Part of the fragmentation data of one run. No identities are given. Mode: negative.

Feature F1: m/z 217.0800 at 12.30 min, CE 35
87.9993  7
128.0631  20
173.0618  8
199.0325  100

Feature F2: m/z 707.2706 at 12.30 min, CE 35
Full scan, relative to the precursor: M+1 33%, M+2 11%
203.0340  50
341.1384  58
383.2231  51
442.9935  56
449.2924  48
503.0734  48
663.2547  44
665.2780  38
688.3007  100
689.5051  56

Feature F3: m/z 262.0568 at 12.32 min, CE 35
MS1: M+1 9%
95.9632  3
138.0970  6
141.9366  100
158.0390  12
172.0143  18
181.8692  4
200.0639  5
201.9946  11
218.0688  3
243.9647  27

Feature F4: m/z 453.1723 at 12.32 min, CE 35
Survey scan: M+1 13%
183.9212  50
185.9455  60
306.2138  51
324.3192  100
362.8076  51
408.3203  35
409.1751  51
434.1013  33
434.7163  34
435.3917  97

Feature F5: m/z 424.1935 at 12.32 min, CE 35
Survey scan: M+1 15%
154.1179  58
202.9940  100
206.9604  12
218.1992  16
263.0071  13
383.1549  11
388.2411  9
396.6583  7
405.2747  30
406.2879  8

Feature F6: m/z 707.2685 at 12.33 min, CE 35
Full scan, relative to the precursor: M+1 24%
365.1138  55
383.2070  23
419.5071  37
632.6834  35
646.2151  24
647.2444  72
676.2245  35
677.5869  63
688.3456  100
689.3254  96

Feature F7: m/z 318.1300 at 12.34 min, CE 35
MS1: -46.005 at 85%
117.8925  8
128.0382  11
145.1584  3
167.1423  3
189.1625  8
199.0306  23
217.0639  39
256.2103  87
274.1340  31
300.1681  100

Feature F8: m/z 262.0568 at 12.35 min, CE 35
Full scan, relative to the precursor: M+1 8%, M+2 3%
96.0213  4
138.0528  6
140.0510  4
141.9310  100
157.9969  15
171.9622  17
200.1423  3
202.0357  11
218.0539  4
244.0979  29

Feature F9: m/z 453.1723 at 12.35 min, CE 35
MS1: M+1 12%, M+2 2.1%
154.1279  12
183.9601  10
303.0413  11
324.2630  25
363.0112  100
409.1916  15
411.3085  11
434.3640  23
435.2978  67
444.1093  12

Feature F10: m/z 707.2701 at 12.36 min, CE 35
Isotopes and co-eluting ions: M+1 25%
383.2219  48
397.3110  30
521.4019  27
545.3681  25
560.3544  40
647.3061  64
662.2371  100
665.3611  26
688.4318  92
689.5740  25

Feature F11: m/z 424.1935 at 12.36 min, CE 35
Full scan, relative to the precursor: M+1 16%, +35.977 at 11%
153.9466  80
203.1889  100
240.0778  32
286.2405  29
287.2089  25
317.3416  37
349.3170  11
380.1826  20
381.3432  50
406.0933  59

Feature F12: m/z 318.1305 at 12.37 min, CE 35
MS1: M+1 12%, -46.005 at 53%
118.0120  9
127.9444  18
167.0177  7
189.0911  14
199.0982  20
217.1454  48
256.1172  77
274.2067  34
288.2521  5
300.1400  100

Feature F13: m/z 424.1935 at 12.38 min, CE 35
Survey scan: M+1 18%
139.1348  5
181.8897  5
203.1375  100
207.0608  5
286.3324  8
287.2914  10
380.3151  18
381.2870  10
393.4139  11
406.3816  9

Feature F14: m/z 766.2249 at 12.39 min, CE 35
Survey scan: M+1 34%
262.1054  100
445.1763  3
452.9926  4
568.2376  3
591.4321  7
650.3522  4
721.4457  5
722.4980  4
747.3433  20
748.5073  23

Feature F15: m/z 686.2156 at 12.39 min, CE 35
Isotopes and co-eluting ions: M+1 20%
477.2520  22
539.3484  35
556.4522  30
600.3035  19
641.3380  47
655.5033  45
657.4518  15
667.5289  100
668.4996  79
669.4226  19

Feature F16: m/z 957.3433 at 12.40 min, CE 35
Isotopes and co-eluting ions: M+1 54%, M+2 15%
363.2601  11
452.9946  100
543.2228  8
629.4188  13
655.1590  8
912.4103  8
913.4542  18
938.4197  19
939.5175  55
940.3646  13

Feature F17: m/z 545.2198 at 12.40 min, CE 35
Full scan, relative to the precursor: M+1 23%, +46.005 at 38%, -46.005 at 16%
383.1721  10
429.1845  16
430.2539  12
482.1340  10
500.4086  100
501.4546  18
514.3051  34
515.1315  18
526.3447  40
527.2825  25

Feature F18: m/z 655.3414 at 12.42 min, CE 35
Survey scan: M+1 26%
441.2935  2
521.3669  14
637.3898  100

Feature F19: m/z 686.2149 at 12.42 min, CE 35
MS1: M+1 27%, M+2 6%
439.4666  13
570.5028  21
583.9623  18
624.5429  12
641.4402  59
642.4985  40
655.5356  20
667.4546  77
668.3978  100
669.3545  10

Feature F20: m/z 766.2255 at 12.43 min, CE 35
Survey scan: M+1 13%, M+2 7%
262.1580  100
514.4797  3
620.2078  4
628.7022  9
668.3689  4
705.1187  3
721.5944  6
722.4003  4
747.3572  34
748.3151  22

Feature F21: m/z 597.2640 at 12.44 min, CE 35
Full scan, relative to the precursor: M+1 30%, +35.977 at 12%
449.2919  2
549.3907  3
552.3857  3
566.3048  3
578.7464  13
579.3588  100

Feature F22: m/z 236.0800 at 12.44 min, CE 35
73.9225  4
115.8947  100
125.9344  3
140.0346  42
157.9838  4
192.1019  8
199.9650  13
217.9710  34

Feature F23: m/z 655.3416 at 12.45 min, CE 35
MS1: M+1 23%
521.4085  8
637.3456  100

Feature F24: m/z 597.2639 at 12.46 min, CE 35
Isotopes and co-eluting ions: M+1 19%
449.2816  2
579.2918  100

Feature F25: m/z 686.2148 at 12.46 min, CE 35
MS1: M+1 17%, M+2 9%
311.3105  36
539.4864  17
571.4145  31
625.3652  16
641.4435  71
644.6293  17
655.5051  24
656.4818  23
667.4596  100
668.5894  74

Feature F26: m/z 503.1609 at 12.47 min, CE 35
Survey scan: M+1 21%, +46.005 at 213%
341.1288  28
383.2740  25
384.2003  17
402.2586  20
441.2187  49
442.8513  25
459.3582  60
473.2019  51
484.3156  98
485.3332  100

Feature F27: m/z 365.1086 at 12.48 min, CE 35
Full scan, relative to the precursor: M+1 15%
128.9203  2
275.1501  100
317.2066  3
347.1646  4

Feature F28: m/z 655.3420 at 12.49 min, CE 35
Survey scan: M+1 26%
521.3286  7
637.3550  100

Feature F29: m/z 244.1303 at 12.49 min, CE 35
126.9609  3
182.1923  4
200.1697  4
208.1180  8
225.2573  5
226.0915  100
227.1553  3

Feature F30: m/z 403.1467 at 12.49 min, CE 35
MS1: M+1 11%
257.0952  100
258.1832  20
287.0685  36
288.1902  44
329.2616  15
367.1697  10
372.2639  10
373.1932  72
384.2364  10
385.2360  47

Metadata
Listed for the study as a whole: food metagenome, blank sample
Mass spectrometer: LTQ-FT (Thermo Fisher Scientific)
Sample: food: Natto; organism: food metagenome
Title: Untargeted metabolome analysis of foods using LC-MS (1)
